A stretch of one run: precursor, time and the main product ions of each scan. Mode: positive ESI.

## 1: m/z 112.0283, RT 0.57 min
56.965:25,57.034:4,62.002:2,70.029:2,70.942:2,75.010:15,75.044:2,84.015:100,90.015:5,93.020:93,99.020:4

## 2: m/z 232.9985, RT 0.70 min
131.002:10,145.966:12,148.990:29,149.012:10,158.996:8,164.985:100,188.000:11,191.023:7,192.980:51,204.010:8,209.951:9

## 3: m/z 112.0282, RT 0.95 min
56.965:26,57.034:4,62.002:2,74.975:2,75.010:16,75.044:2,84.015:100,90.015:6,93.020:93,99.020:3

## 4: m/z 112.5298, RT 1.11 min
56.965:28,57.034:5,62.002:3,69.033:3,70.029:6,70.942:2,71.940:2,75.010:13,75.044:2,84.015:100,90.015:6,93.020:89,96.008:3,99.020:4

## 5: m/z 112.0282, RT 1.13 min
56.965:25,57.034:3,62.002:3,70.942:2,75.010:15,75.044:2,84.015:100,90.015:5,93.020:93,99.020:4

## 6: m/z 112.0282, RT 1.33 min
56.965:24,57.034:3,70.029:2,70.942:2,74.975:2,75.010:16,75.044:2,84.015:100,90.015:5,93.020:99,99.020:4,112.028:3

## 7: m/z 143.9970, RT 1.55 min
71.049:5,84.015:4,84.960:100,93.020:2,97.008:3,98.060:4,99.044:16,102.948:3,102.970:18,112.028:4,120.024:9,120.965:4,120.981:6,121.966:11,122.019:8,125.023:3,125.986:5,126.955:3,127.039:4,143.997:5

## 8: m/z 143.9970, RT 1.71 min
62.929:2,71.049:4,84.015:3,84.960:100,85.028:2,97.008:3,98.060:3,99.044:15,102.948:3,102.970:18,120.024:12,120.965:4,120.981:5,121.966:12,122.019:11,125.023:3,125.986:5,126.955:3,127.039:4,143.997:5

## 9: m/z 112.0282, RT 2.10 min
56.965:29,57.034:3,62.002:2,70.029:5,70.942:9,70.958:2,71.940:4,71.952:2,74.975:2,75.010:17,75.044:2,84.015:100,88.952:3,90.015:5,93.020:97,96.008:3,99.020:5,102.026:2

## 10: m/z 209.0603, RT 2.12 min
84.960:34,85.963:2,102.970:6,116.896:1,120.981:2,123.023:21,125.986:13,133.008:6,135.023:68,143.997:11,144.959:2,144.978:3,146.040:2,147.023:2,149.012:6,149.038:2,151.977:3,153.034:33,158.039:3,158.099:2,161.039:12,162.970:2,167.023:2,167.975:2,173.039:38,174.042:2,175.985:2,176.050:4,184.969:9,185.049:2,186.965:4,191.049:3,197.995:2,209.060:100

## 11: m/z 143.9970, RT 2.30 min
56.965:3,60.958:5,62.929:3,71.049:2,84.015:5,84.960:100,93.020:3,97.008:7,98.060:4,99.044:9,102.022:2,102.970:18,120.024:25,120.965:4,120.981:5,121.966:20,122.019:24,125.023:3,125.986:5,127.039:3,143.997:5

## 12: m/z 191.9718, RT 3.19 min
75.018:6,100.024:8,105.963:76,107.960:40,109.990:8,110.009:7,118.984:12,127.989:8,128.019:100,146.975:8,149.012:16,149.941:14,149.953:11,151.035:10,151.977:13,156.991:7,167.963:10,169.990:11

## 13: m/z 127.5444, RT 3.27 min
55.055:3,56.965:25,62.002:3,71.049:4,75.010:16,81.034:4,82.065:41,84.015:100,86.060:3,93.020:81,96.025:3,100.076:5,107.031:8,109.028:5,110.024:4,110.060:4,116.036:8

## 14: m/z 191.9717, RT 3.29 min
100.025:9,105.963:65,107.960:33,110.008:12,128.019:100,146.030:9,146.975:8,149.012:32,149.941:12,149.953:22,151.036:7,151.976:13,157.009:6,164.035:7,167.977:7,169.990:8

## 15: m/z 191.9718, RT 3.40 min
83.901:5,105.963:71,107.960:32,109.989:6,120.999:8,128.019:100,146.030:13,149.012:12,149.941:9,149.953:11,150.015:6,150.027:9,151.001:7,151.036:10,151.951:7,151.977:13,157.010:8,180.040:7

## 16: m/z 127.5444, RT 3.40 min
55.018:2,55.055:4,56.965:22,62.002:2,66.005:3,71.049:3,74.975:3,75.010:18,81.033:3,82.065:40,84.015:100,86.060:4,93.020:73,100.076:4,107.031:5,109.028:4,110.023:3,110.060:3,116.036:7

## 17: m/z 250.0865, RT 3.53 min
84.960:3,131.049:5,149.012:3,180.012:2,185.928:7,203.939:19,208.944:17,222.093:4,226.954:41,232.075:2,250.086:100

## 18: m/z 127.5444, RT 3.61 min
55.055:3,56.965:21,62.002:3,71.049:2,74.975:4,75.010:17,81.034:3,81.070:3,82.065:43,84.015:100,86.060:5,93.020:76,96.024:2,100.076:3,105.030:3,107.031:10,109.029:4,110.060:3,116.036:8

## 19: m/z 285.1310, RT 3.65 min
51.005:3,121.106:3,149.012:4,189.130:4,220.906:21,238.918:5,285.131:100

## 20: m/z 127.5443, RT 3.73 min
55.055:4,56.965:23,66.005:3,71.049:3,74.975:3,75.010:19,81.034:3,81.070:3,82.065:45,83.085:2,84.015:100,86.060:3,93.020:85,96.025:3,100.076:3,105.030:3,107.031:8,109.028:3,110.024:3,110.060:2,116.036:8

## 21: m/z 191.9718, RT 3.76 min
62.940:5,69.081:4,100.024:10,105.963:57,107.960:28,109.989:8,110.009:10,113.052:5,128.019:100,139.982:6,146.030:27,146.974:8,149.012:8,149.941:6,149.953:9,151.036:10,151.977:11,167.963:12,167.976:7,168.025:6,169.990:10

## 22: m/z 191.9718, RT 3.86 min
56.082:4,105.963:61,107.960:19,109.989:5,110.009:6,117.145:5,127.001:5,127.989:7,128.019:100,132.958:4,146.030:9,146.974:5,149.953:19,151.035:10,151.976:5,168.055:6,169.035:25,169.990:7,171.869:5

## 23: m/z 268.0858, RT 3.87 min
56.889:5,61.960:5,83.086:5,211.144:23,220.906:6,223.145:11,227.058:41,245.069:100,250.076:8,263.079:57,268.087:15

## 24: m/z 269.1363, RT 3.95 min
57.902:4,64.085:5,149.012:9,172.952:5,176.068:6,228.232:10,228.979:32,246.982:25,254.726:5,269.136:100

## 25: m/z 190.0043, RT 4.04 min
58.065:4,61.983:4,75.907:4,100.025:5,105.963:57,107.960:18,110.009:8,127.990:4,128.019:100,146.030:19,146.974:6,149.013:7,149.952:8,150.027:5,151.036:19,151.978:5,164.983:5,167.964:5,167.977:5,169.990:10

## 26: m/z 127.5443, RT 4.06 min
55.055:3,56.965:21,62.002:3,66.005:2,71.049:4,74.976:2,75.010:17,82.065:39,84.015:100,86.060:3,93.020:74,100.076:4,107.031:6,109.028:2,110.024:3,110.060:2,116.036:8

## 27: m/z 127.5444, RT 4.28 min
55.055:4,56.965:20,62.002:3,71.049:3,75.010:19,82.065:40,84.015:100,85.007:3,86.060:3,93.020:87,96.025:4,100.076:4,105.030:3,107.031:9,109.029:2,110.024:4,110.060:2,116.037:6

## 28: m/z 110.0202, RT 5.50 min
56.965:2,67.054:3,72.937:3,77.999:7,82.065:2,87.004:100,88.004:7,88.023:3,90.948:2,96.009:24,97.010:8,98.013:6,99.013:4,110.020:6

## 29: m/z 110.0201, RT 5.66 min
56.965:3,60.045:2,67.054:5,72.937:3,77.999:7,81.070:2,82.065:3,86.006:3,87.004:100,88.004:6,88.023:3,90.948:3,96.009:15,97.009:7,98.014:4,110.020:6

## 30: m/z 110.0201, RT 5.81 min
56.965:3,67.054:3,72.937:3,77.999:6,82.065:2,87.004:100,88.004:7,88.023:3,96.009:19,97.010:8,98.013:4,99.013:2,110.020:5

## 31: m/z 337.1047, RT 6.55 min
55.030:6,72.988:5,84.960:8,118.954:6,171.951:6,204.933:10,214.917:24,222.944:9,227.145:6,232.928:100,250.938:57,255.944:13,273.956:11,337.105:90

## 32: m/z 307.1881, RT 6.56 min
184.885:3,192.911:5,202.895:29,210.922:3,220.906:100,225.912:6,238.917:24,243.922:26,307.187:11

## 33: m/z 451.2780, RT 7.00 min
73.087:2,213.010:3,319.200:18,402.061:4,411.031:5,429.043:7,445.009:3,451.278:100

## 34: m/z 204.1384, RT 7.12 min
72.937:1,111.968:1,112.967:6,113.964:43,121.957:9,130.977:3,131.974:18,154.990:12,204.138:100

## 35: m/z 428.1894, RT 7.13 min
136.922:4,154.932:7,172.943:31,190.953:34,195.959:5,213.970:8,305.111:2,309.278:7,323.121:19,341.130:100,342.133:6,346.135:6,359.141:17,364.147:16

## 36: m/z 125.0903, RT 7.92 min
83.060:34,84.044:4,107.060:7,125.091:100

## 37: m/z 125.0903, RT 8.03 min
83.060:33,107.060:6,125.091:100

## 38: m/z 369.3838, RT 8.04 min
324.287:4,324.326:100,325.329:9,327.078:32,328.082:12,369.384:42

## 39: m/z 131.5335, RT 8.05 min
74.096:2,77.999:4,78.999:5,86.096:8,87.004:49,88.004:100,88.076:3,89.002:20,96.009:9,97.010:90,98.007:14,99.013:4,100.014:8,106.015:8,109.019:2,110.020:6,111.020:43,112.018:6,113.964:16,115.964:25,116.972:6,117.959:4,120.026:3

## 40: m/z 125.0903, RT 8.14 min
83.060:31,107.061:6,125.091:100

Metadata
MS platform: Q Exactive
Sample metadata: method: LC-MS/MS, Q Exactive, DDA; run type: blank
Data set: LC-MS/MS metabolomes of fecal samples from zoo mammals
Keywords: Feces
